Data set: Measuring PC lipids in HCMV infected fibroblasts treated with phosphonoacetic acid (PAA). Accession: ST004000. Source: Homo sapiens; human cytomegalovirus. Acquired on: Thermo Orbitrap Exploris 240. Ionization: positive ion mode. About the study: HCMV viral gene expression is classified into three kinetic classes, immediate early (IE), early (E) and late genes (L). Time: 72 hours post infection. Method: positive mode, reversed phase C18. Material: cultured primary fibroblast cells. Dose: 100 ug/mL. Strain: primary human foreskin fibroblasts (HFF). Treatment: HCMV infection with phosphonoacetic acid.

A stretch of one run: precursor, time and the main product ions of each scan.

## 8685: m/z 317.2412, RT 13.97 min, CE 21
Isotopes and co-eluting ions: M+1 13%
ProductMz | Int. (%)
---: | ---:
59.0341 | 9
102.1276 | 100
109.8522 | 9
113.1502 | 9
119.1043 | 10

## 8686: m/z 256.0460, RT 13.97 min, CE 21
ProductMz | Int. (%)
---: | ---:
88.0756 | 6
125.1072 | 9
194.0091 | 59
256.0459 | 100

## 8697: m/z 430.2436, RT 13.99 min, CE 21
ProductMz | Int. (%)
---: | ---:
55.0508 | 4
56.0017 | 5
60.0808 | 8
64.9775 | 11
116.9751 | 4
158.9640 | 100
183.0441 | 4
252.2945 | 4
316.0983 | 4
355.0109 | 5
430.2430 | 56

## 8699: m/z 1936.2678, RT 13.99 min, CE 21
ProductMz | Int. (%)
---: | ---:
153.1425 | 91
181.2689 | 88
198.9505 | 79
204.7204 | 100
218.1510 | 81
586.2884 | 83

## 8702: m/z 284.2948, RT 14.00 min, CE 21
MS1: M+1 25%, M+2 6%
ProductMz | Int. (%)
---: | ---:
284.0566 | 1
284.2946 | 100

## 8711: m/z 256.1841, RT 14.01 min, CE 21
ProductMz | Int. (%)
---: | ---:
125.1073 | 1
194.0093 | 4
256.1840 | 100

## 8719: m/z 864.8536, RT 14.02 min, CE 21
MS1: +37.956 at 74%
ProductMz | Int. (%)
---: | ---:
102.1277 | 100
170.1547 | 21
184.1694 | 35
215.1057 | 19
596.1671 | 22

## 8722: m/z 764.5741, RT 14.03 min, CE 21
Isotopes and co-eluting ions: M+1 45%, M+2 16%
ProductMz | Int. (%)
---: | ---:
102.1276 | 100
764.5737 | 34

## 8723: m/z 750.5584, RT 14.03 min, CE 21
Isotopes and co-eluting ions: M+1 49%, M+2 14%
ProductMz | Int. (%)
---: | ---:
88.1120 | 100
750.5579 | 53

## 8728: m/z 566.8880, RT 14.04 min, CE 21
ProductMz | Int. (%)
---: | ---:
68.9406 | 38
74.0963 | 32
104.0738 | 39
158.9639 | 73
281.2951 | 55
282.2797 | 84
283.2826 | 98
300.3095 | 61
310.3098 | 61
311.3132 | 67
324.7520 | 35
327.3373 | 60
328.3406 | 100
430.9141 | 93

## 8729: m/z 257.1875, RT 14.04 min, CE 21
ProductMz | Int. (%)
---: | ---:
53.0528 | 1
82.8825 | 1
117.0243 | 1
142.1154 | 1
180.8682 | 1
195.0123 | 4
250.7944 | 1
257.1875 | 100

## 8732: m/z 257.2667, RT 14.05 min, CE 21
ProductMz | Int. (%)
---: | ---:
59.9612 | 1
66.0793 | 1
147.1544 | 1
165.9778 | 1
195.0126 | 3
208.9505 | 1
257.2668 | 100

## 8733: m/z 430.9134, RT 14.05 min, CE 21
ProductMz | Int. (%)
---: | ---:
60.0808 | 11
64.9775 | 13
98.9840 | 4
158.9640 | 100
318.9215 | 3
430.9164 | 14

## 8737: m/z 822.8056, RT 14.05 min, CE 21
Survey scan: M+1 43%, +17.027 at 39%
ProductMz | Int. (%)
---: | ---:
212.0041 | 89
289.7560 | 85
358.3551 | 85
407.4409 | 87
562.5512 | 100
607.5765 | 94

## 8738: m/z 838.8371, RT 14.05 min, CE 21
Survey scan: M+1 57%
ProductMz | Int. (%)
---: | ---:
91.0382 | 9
102.1277 | 100
158.9641 | 32
202.0899 | 13
205.2524 | 9
283.6999 | 10
325.6959 | 9
430.9152 | 11
433.9492 | 10
586.8057 | 11
715.0601 | 11

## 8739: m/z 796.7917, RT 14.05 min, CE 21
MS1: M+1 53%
ProductMz | Int. (%)
---: | ---:
105.9301 | 94
184.0730 | 100
253.1125 | 85
352.4191 | 87

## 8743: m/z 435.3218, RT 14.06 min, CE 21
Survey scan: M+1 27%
ProductMz | Int. (%)
---: | ---:
68.9538 | 24
125.0226 | 26
264.1459 | 25
268.3161 | 24
427.3100 | 21
435.3249 | 100

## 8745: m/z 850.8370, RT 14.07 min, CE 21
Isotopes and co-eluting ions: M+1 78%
ProductMz | Int. (%)
---: | ---:
203.7683 | 38
290.1318 | 46
446.7882 | 46
577.5191 | 71
850.8362 | 100

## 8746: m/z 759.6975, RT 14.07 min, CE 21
ProductMz | Int. (%)
---: | ---:
149.0450 | 4
184.0733 | 5
221.0837 | 5
281.0515 | 6
299.0618 | 9
300.0627 | 7
341.0169 | 3
355.0696 | 4
356.0710 | 2
359.0273 | 4
360.0294 | 4
391.3543 | 7
415.0389 | 4
416.0370 | 3
430.0902 | 3
504.1069 | 3
505.1075 | 3
759.6984 | 100

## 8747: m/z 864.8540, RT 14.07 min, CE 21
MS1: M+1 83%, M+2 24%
ProductMz | Int. (%)
---: | ---:
102.1277 | 100
103.1310 | 10
286.1540 | 3
444.9127 | 3
773.7188 | 3

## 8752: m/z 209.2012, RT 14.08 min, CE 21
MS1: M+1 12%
ProductMz | Int. (%)
---: | ---:
149.0233 | 5
167.0338 | 1
209.2010 | 100

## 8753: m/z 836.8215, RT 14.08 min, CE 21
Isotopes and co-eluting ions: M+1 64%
ProductMz | Int. (%)
---: | ---:
142.0014 | 18
203.0854 | 100
435.3124 | 20
666.3562 | 21
666.9932 | 20
725.7347 | 27

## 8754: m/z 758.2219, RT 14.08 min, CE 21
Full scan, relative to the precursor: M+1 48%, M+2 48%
ProductMz | Int. (%)
---: | ---:
115.9973 | 3
149.0450 | 10
184.0736 | 4
201.2211 | 3
221.0841 | 6
225.0426 | 4
239.0951 | 4
281.0510 | 15
299.0618 | 25
341.0180 | 8
355.0682 | 14
359.0288 | 18
415.0372 | 13
429.0887 | 9
440.5169 | 3
449.4711 | 3
503.1071 | 9
758.2216 | 100

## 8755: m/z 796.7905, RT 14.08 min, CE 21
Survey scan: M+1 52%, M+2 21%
ProductMz | Int. (%)
---: | ---:
100.1332 | 96
242.8536 | 88
372.9400 | 96
400.8249 | 93
699.1700 | 100
724.7121 | 94
791.5097 | 100

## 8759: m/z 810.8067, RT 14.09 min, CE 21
ProductMz | Int. (%)
---: | ---:
101.9727 | 86
116.9000 | 100
139.0176 | 100
585.3240 | 92
726.3190 | 88

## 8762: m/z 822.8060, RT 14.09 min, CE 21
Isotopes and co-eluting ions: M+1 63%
ProductMz | Int. (%)
---: | ---:
88.1121 | 100
89.0583 | 38
197.9918 | 36
481.2843 | 37
551.4993 | 59

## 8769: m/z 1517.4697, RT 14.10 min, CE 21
ProductMz | Int. (%)
---: | ---:
161.9993 | 18
203.0849 | 87
213.0027 | 17
216.4351 | 17
223.7427 | 20
237.7050 | 18
251.7132 | 18
369.3510 | 100
370.3555 | 36
444.3938 | 16
444.4397 | 16
497.9356 | 18
639.3759 | 21
752.4422 | 18
753.2180 | 19
781.7632 | 24
1334.7339 | 22
1442.6918 | 22

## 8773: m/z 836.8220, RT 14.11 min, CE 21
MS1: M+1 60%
ProductMz | Int. (%)
---: | ---:
99.0918 | 27
102.1278 | 83
158.9641 | 100
314.8984 | 30
331.0354 | 31
430.9143 | 41
567.2317 | 31

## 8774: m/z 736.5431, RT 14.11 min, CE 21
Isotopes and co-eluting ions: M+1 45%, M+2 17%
ProductMz | Int. (%)
---: | ---:
84.9722 | 3
187.8302 | 3
339.2495 | 3
545.2827 | 3
551.3271 | 12
607.3903 | 12
639.8471 | 3
663.4511 | 11
678.7109 | 3
731.8343 | 3
736.5421 | 100

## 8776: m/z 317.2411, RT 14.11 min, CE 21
ProductMz | Int. (%)
---: | ---:
52.0195 | 8
64.0124 | 9
102.1276 | 100
203.0705 | 9
255.7634 | 9

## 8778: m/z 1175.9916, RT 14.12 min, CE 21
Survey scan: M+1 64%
ProductMz | Int. (%)
---: | ---:
189.0598 | 7
413.2659 | 100
414.2698 | 57

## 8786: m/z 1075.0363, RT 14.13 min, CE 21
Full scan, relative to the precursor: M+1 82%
ProductMz | Int. (%)
---: | ---:
271.0047 | 4
287.0455 | 4
308.3073 | 3
380.0445 | 3
490.0547 | 3
634.1713 | 4
685.4366 | 11
1075.0366 | 100

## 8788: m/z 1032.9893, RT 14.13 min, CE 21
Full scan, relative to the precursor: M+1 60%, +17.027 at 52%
ProductMz | Int. (%)
---: | ---:
522.5912 | 3
681.0079 | 3
1032.9882 | 100

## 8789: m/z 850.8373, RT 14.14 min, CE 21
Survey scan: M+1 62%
ProductMz | Int. (%)
---: | ---:
93.0880 | 25
187.2183 | 23
194.7743 | 24
203.0856 | 100
557.3013 | 21
561.0551 | 26

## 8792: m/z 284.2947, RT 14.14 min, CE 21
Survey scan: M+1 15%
ProductMz | Int. (%)
---: | ---:
284.0560 | 1
284.2945 | 100

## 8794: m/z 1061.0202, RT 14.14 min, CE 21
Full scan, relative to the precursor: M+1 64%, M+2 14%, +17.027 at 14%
ProductMz | Int. (%)
---: | ---:
136.0701 | 5
169.9791 | 6
197.1113 | 6
238.1846 | 5
597.7655 | 6
1061.0172 | 100

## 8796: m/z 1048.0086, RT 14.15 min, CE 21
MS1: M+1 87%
ProductMz | Int. (%)
---: | ---:
136.1312 | 99
278.6978 | 100
355.1762 | 88
394.6755 | 97
528.8704 | 97
689.0151 | 84

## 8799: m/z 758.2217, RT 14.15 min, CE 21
ProductMz | Int. (%)
---: | ---:
101.0054 | 12
141.0965 | 10
149.0449 | 20
184.0735 | 100
214.9100 | 13
225.0439 | 13
281.0511 | 22
299.0620 | 44
300.0622 | 16
301.0591 | 24
341.0153 | 17
342.0180 | 15
355.0691 | 17
357.0667 | 12
359.0316 | 16
380.9265 | 11
417.0351 | 21
431.0883 | 12

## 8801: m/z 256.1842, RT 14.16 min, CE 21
ProductMz | Int. (%)
---: | ---:
125.1074 | 1
194.0093 | 5
256.1841 | 100

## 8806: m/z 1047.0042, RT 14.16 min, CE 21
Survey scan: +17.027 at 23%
ProductMz | Int. (%)
---: | ---:
171.8035 | 4
227.9558 | 4
471.1023 | 4
1047.0083 | 100

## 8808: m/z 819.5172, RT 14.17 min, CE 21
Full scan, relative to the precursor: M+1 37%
ProductMz | Int. (%)
---: | ---:
156.1747 | 100
255.0793 | 85
363.4049 | 92
735.9286 | 98

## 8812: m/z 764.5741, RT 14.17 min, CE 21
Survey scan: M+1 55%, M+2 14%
ProductMz | Int. (%)
---: | ---:
102.1276 | 100
764.5739 | 36

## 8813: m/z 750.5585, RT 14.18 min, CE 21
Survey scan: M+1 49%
ProductMz | Int. (%)
---: | ---:
88.1120 | 100
750.5580 | 52

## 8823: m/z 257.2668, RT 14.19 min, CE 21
ProductMz | Int. (%)
---: | ---:
81.8981 | 1
89.0793 | 1
130.8465 | 1
154.1325 | 1
175.1477 | 1
195.0128 | 2
196.0049 | 1
257.2668 | 100

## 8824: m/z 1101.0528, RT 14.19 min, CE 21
ProductMz | Int. (%)
---: | ---:
224.8819 | 4
235.2593 | 4
261.9130 | 4
604.4798 | 4
792.3834 | 4
1101.0521 | 100

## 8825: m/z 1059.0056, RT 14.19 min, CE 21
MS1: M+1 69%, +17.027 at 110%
ProductMz | Int. (%)
---: | ---:
121.1533 | 3
673.3065 | 3
674.8802 | 3
688.2604 | 4
1059.0032 | 100

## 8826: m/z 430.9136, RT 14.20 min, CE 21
ProductMz | Int. (%)
---: | ---:
60.0809 | 7
64.9775 | 10
98.9843 | 3
158.9640 | 100
208.9529 | 4
430.9162 | 15

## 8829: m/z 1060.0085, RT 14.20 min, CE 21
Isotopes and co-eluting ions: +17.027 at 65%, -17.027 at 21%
ProductMz | Int. (%)
---: | ---:
269.7783 | 3
893.0078 | 3
914.6980 | 4
1060.0082 | 100

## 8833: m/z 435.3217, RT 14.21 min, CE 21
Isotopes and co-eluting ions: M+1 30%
ProductMz | Int. (%)
---: | ---:
59.0503 | 23
62.9685 | 25
212.2233 | 25
240.8063 | 26
266.9596 | 22
287.0800 | 25
312.3511 | 23
435.3253 | 100

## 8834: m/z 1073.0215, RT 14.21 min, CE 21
ProductMz | Int. (%)
---: | ---:
179.3260 | 5
272.3453 | 5
426.6320 | 5
459.2715 | 6
1073.0189 | 100

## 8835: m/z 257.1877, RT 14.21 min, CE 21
ProductMz | Int. (%)
---: | ---:
55.0085 | 1
110.9645 | 1
118.8369 | 1
195.0124 | 2
196.0050 | 1
257.1875 | 100

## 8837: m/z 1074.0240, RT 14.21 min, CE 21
ProductMz | Int. (%)
---: | ---:
261.2301 | 7
276.2510 | 7
788.9796 | 8
1074.0236 | 100

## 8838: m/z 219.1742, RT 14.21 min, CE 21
ProductMz | Int. (%)
---: | ---:
72.9602 | 2
79.0737 | 2
150.9202 | 2
156.1172 | 2
219.1742 | 100

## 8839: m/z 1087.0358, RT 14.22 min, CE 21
ProductMz | Int. (%)
---: | ---:
453.7990 | 7
480.8711 | 6
994.4166 | 6
1059.8031 | 7
1087.0347 | 100

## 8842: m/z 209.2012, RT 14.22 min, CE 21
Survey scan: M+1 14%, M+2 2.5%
ProductMz | Int. (%)
---: | ---:
149.0233 | 4
209.2010 | 100

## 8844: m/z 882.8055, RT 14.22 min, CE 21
ProductMz | Int. (%)
---: | ---:
140.0427 | 13
164.1997 | 13
359.4299 | 12
369.3505 | 100
510.2779 | 16

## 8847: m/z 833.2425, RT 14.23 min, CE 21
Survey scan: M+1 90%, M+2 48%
ProductMz | Int. (%)
---: | ---:
119.1177 | 30
129.9995 | 30
172.1698 | 100
270.1970 | 30
281.0513 | 34
349.9426 | 35
355.0706 | 62
356.0695 | 31
357.0678 | 78
359.0298 | 45
547.9650 | 31

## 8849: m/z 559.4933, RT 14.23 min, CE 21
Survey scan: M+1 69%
ProductMz | Int. (%)
---: | ---:
64.9774 | 54
284.1375 | 50
291.2911 | 45
306.3731 | 43
402.3212 | 49
459.8546 | 45
475.3977 | 50
517.4470 | 100

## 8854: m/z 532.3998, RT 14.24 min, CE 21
ProductMz | Int. (%)
---: | ---:
142.1227 | 100
222.1148 | 33
341.7580 | 28
383.1057 | 28

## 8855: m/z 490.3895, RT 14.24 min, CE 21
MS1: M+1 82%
ProductMz | Int. (%)
---: | ---:
100.1121 | 100
114.8475 | 22
222.1728 | 23
378.1898 | 46
395.8762 | 24
441.8073 | 27

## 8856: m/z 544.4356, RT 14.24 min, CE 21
ProductMz | Int. (%)
---: | ---:
116.9486 | 50
158.9637 | 100
227.0839 | 86
230.0148 | 55
305.8330 | 49
312.1746 | 53
355.7539 | 53
455.2701 | 50

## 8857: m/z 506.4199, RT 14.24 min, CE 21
ProductMz | Int. (%)
---: | ---:
85.0724 | 52
88.1121 | 80
116.1069 | 100
179.1028 | 55
180.1606 | 67
353.3038 | 60

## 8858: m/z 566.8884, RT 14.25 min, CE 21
ProductMz | Int. (%)
---: | ---:
59.9726 | 26
64.9774 | 33
158.9637 | 90
203.0850 | 100
249.7374 | 24
281.2947 | 42
282.2802 | 60
282.2983 | 45
283.2820 | 55
299.3051 | 31
300.3100 | 45
310.3100 | 34
311.3142 | 97
327.3369 | 35
328.3405 | 63
430.9143 | 70

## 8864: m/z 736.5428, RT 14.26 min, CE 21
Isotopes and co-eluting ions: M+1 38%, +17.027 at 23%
ProductMz | Int. (%)
---: | ---:
90.0925 | 3
95.0063 | 2
278.3351 | 3
440.9000 | 3
494.2229 | 3
495.2604 | 3
551.3280 | 9
579.4379 | 3
607.3904 | 13
663.4531 | 13
736.5425 | 100

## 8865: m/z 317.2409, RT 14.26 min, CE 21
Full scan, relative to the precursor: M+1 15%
ProductMz | Int. (%)
---: | ---:
86.9325 | 9
102.1277 | 100
159.8992 | 9
173.7971 | 10
221.0524 | 9
227.9861 | 11
235.0517 | 9
252.2893 | 11
257.1422 | 10

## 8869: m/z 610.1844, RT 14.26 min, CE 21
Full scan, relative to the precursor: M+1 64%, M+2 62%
ProductMz | Int. (%)
---: | ---:
66.8880 | 8
69.0728 | 9
176.8072 | 9
239.0946 | 14
353.8023 | 8
355.0706 | 73
368.9379 | 9
537.5351 | 13
610.1829 | 100

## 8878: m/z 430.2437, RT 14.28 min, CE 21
ProductMz | Int. (%)
---: | ---:
60.0808 | 13
64.9774 | 11
69.0933 | 4
158.9640 | 100
261.2065 | 4
269.0957 | 5
329.6656 | 5
430.2432 | 66

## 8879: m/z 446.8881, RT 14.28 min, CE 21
ProductMz | Int. (%)
---: | ---:
104.9195 | 36
111.1475 | 45
149.0235 | 57
174.9382 | 100
179.8955 | 40
310.0896 | 38
377.3758 | 45
380.3464 | 43

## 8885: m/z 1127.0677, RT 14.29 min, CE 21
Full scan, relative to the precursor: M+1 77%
ProductMz | Int. (%)
---: | ---:
178.1565 | 15
241.8003 | 14
401.9173 | 14
703.3840 | 14
818.4807 | 19
1127.0618 | 100

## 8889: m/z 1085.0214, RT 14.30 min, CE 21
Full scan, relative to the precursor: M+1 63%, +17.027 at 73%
ProductMz | Int. (%)
---: | ---:
177.9367 | 12
226.2199 | 13
260.9796 | 12
264.8596 | 12
328.0010 | 12
641.7278 | 13
1085.0199 | 100

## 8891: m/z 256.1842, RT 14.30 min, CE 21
ProductMz | Int. (%)
---: | ---:
125.1071 | 1
194.0092 | 5
256.1840 | 100

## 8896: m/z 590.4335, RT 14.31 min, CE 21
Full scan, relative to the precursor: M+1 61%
ProductMz | Int. (%)
---: | ---:
102.1277 | 100
105.0992 | 18
111.0068 | 18
136.1656 | 17
139.0406 | 19
189.9765 | 17
212.0846 | 16
235.1682 | 16
256.7563 | 18
502.5376 | 18

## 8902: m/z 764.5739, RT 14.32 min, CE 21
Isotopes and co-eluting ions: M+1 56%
ProductMz | Int. (%)
---: | ---:
102.1276 | 100
764.5739 | 39

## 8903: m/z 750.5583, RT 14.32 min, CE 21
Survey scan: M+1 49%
ProductMz | Int. (%)
---: | ---:
88.1120 | 100
750.5580 | 56
